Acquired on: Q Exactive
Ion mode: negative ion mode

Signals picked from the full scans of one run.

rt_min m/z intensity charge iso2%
0.13 273.883 7.5e4 - -
0.19 166.055 4.8e5 - -
0.39 135.945 2.3e5 - -
0.42 166.055 4.8e5 - -
0.42 129.020 2.0e5 - -
0.55 166.055 4.7e5 - -
0.71 166.055 4.8e5 - -
0.71 135.945 2.1e5 - -
0.94 166.055 5.1e5 - -
0.94 129.020 1.8e5 - -
0.99 135.945 2.0e5 - -
1.09 166.055 4.9e5 - -
1.20 135.945 1.9e5 - -
1.25 166.055 5.2e5 - -
1.43 747.523 3.7e5 - -
1.43 819.524 2.1e5 1 -
1.43 775.557 1.4e5 1 -
1.43 865.511 1.3e5 1 -
1.43 773.541 1.2e5 - -
1.43 911.572 1.1e5 1 -
1.43 913.587 1.0e5 1 24
1.43 821.538 1.0e5 1 -
1.43 867.524 8.2e4 - -
1.43 909.556 6.3e4 1 -
1.43 465.305 5.4e4 1 -
1.45 463.266 5.2e4 2 -
1.45 883.542 4.7e5 1 -
1.45 748.534 3.3e5 1 -
1.45 786.537 3.2e5 1 -
1.45 484.306 2.9e5 1 4
1.45 760.521 2.7e5 1 19
1.45 834.534 2.7e5 1 -
1.45 836.552 2.6e5 1 -
1.45 810.536 2.4e5 1 -
1.45 861.558 2.2e5 1 -
1.45 863.573 1.8e5 1 21
1.45 812.551 1.7e5 1 -
1.45 838.569 1.6e5 1 26
1.45 774.549 1.2e5 - -
1.45 857.527 1.1e5 1 -
1.45 534.303 1.0e5 1 -
1.45 98.398 7.7e4 - -
1.45 859.542 7.0e4 1 -
1.45 393.770 6.9e4 2 -
1.45 945.364 5.8e4 1 -
1.45 833.524 5.5e4 - -
1.45 456.275 5.3e4 1 -
1.45 745.509 4.9e4 - -
1.45 87.619 4.4e4 - -
1.45 758.506 4.4e4 - -
1.45 808.519 4.2e4 - -
1.47 626.275 1.9e5 - -
1.48 750.552 4.1e5 1 21
1.48 764.530 3.6e5 1 -
1.48 746.517 7.7e4 - -
1.48 740.529 6.2e4 1 -
1.48 717.532 5.8e4 - -
1.50 870.594 5.4e5 - -
1.50 722.518 3.5e5 1 22
1.50 742.544 2.5e5 - -
1.50 312.291 2.3e5 1 -
1.50 325.185 1.9e5 - -
1.50 434.310 1.1e5 1 -
1.50 738.514 1.1e5 1 -
1.50 339.201 1.0e5 1 -
1.50 284.260 1.0e5 1 -
1.50 328.287 9.9e4 1 -
1.50 282.281 9.1e4 1 -
1.50 890.559 9.0e4 - -
1.50 714.513 8.1e4 1 -
1.50 697.297 7.4e4 1 10
1.50 829.585 6.7e4 1 -
1.50 627.278 6.0e4 1 -
1.52 265.148 8.7e4 1 -
1.53 868.579 5.3e5 1 -
1.53 806.598 1.6e5 1 -
1.53 894.593 1.6e5 1 -
1.53 856.615 1.3e5 - -
1.53 867.567 8.7e4 - -
1.53 699.502 8.4e4 1 22
1.53 832.576 8.3e4 - -
1.53 826.566 6.0e4 - -
1.53 671.468 5.8e4 - -
1.53 834.591 5.8e4 1 -
1.53 916.575 5.7e4 1 -
1.53 841.551 4.5e4 - -
1.53 918.592 4.3e4 - -
1.55 311.169 1.7e5 1 8
1.55 536.505 9.0e4 - -
1.55 388.156 8.4e4 1 -
1.55 297.154 6.0e4 1 -
1.55 699.567 5.8e4 - -
1.55 673.487 5.7e4 1 -
1.56 844.579 3.9e5 1 -
1.56 281.249 3.0e5 1 8
1.56 871.599 2.8e5 1 -
1.56 369.981 2.0e5 - -
1.56 447.135 1.9e5 1 -
1.56 892.578 1.8e5 1 -
1.56 896.609 1.2e5 1 -
1.56 854.600 1.2e5 1 -
1.56 298.944 1.1e5 - -
1.56 743.547 1.1e5 - -
1.56 806.561 9.8e4 - -
1.56 253.218 7.6e4 - -
1.56 313.079 6.4e4 - -
1.56 832.612 6.0e4 1 -
1.56 891.564 5.5e4 - -
1.56 769.565 5.3e4 1 -
1.56 473.284 4.8e4 - -
1.56 352.323 4.6e4 1 -
1.58 848.609 5.5e5 1 14
1.58 842.564 4.4e5 1 -
1.58 778.566 1.7e5 1 24
1.58 828.581 1.5e5 - -
1.58 866.563 1.5e5 - -
1.58 790.530 1.4e5 1 -
1.58 698.563 1.2e5 - -
1.58 816.546 9.3e4 1 -
1.58 804.582 9.1e4 1 -
1.58 873.613 9.0e4 - -
1.58 840.548 8.6e4 - -
1.58 874.624 8.2e4 1 -
1.58 91.178 8.1e4 - -
1.58 857.619 6.8e4 1 -
1.58 94.069 6.0e4 - -
1.58 376.253 5.7e4 - -
1.58 88.063 5.2e4 - -
1.58 833.579 4.9e4 - -
1.58 852.585 4.8e4 - -
1.58 269.249 4.8e4 - -
1.61 227.202 2.0e5 1 -
1.62 616.475 6.9e4 - -
1.62 334.312 4.3e4 - -
1.63 239.060 1.1e5 - -
1.63 241.218 7.7e4 1 -
1.63 223.029 6.3e4 - -
1.66 763.568 5.5e5 1 -
1.66 269.140 2.3e5 1 -
1.66 860.617 1.2e5 1 -
1.66 807.565 5.3e4 - -
1.68 761.553 7.9e4 - -
1.71 480.311 4.9e4 - -
1.76 584.359 1.4e5 - -
1.78 716.529 1.1e5 - -
1.81 556.328 7.5e4 1 -
1.81 790.556 5.2e4 - -
1.81 582.343 4.4e4 - -
1.81 94.069 4.2e4 - -
1.83 700.534 5.3e4 - -
1.86 123.902 5.7e4 - -
1.93 205.160 9.9e4 - -
1.93 294.180 6.2e4 - -
1.98 745.563 1.1e5 - -
1.98 185.155 1.0e5 - -
2.03 834.627 4.9e4 - -
2.06 728.564 4.4e4 - -
2.08 498.290 4.9e4 1 -
2.08 165.041 2.5e5 - -
2.13 465.107 4.7e5 1 4
2.13 166.055 3.8e5 - -
2.13 289.102 3.2e5 1 5
2.13 744.559 2.2e5 - -
2.13 226.182 4.8e4 - -
2.13 448.308 4.7e4 1 -
2.13 269.078 4.6e4 - -
2.16 433.081 5.5e4 1 -
2.18 480.105 2.3e5 - -
2.18 464.110 1.0e5 - -
2.18 437.112 5.3e4 1 -
2.18 482.255 4.4e4 - -
2.24 228.161 8.9e4 1 -
2.26 255.063 1.0e5 - -
2.26 454.111 6.3e4 - -
2.28 420.084 2.1e5 - -
2.29 404.089 2.2e5 - -
2.29 276.012 1.1e5 2 -
2.29 277.010 5.4e4 2 -
2.29 183.030 4.3e4 - -
2.31 163.077 4.8e4 - -
2.33 452.110 8.2e4 - -
2.34 183.103 4.6e4 - -
2.36 453.107 3.2e5 - -
2.39 129.056 4.5e5 1 -
2.39 177.031 6.7e4 - -
2.39 254.698 5.4e4 - -
2.39 483.397 4.2e4 - -
2.41 232.024 5.4e4 - -
2.44 166.055 4.7e5 - -
2.44 135.057 9.6e4 - -
2.44 193.026 7.7e4 - -
2.44 197.057 6.4e4 - -
2.44 911.198 5.4e4 - -
2.46 167.047 8.7e4 - -
2.46 173.057 7.3e4 - -
2.46 153.031 4.8e4 - -
2.46 172.992 4.6e4 - -
2.48 300.084 8.0e4 1 -
2.49 505.099 1.1e5 - -
2.49 172.958 9.0e4 - -
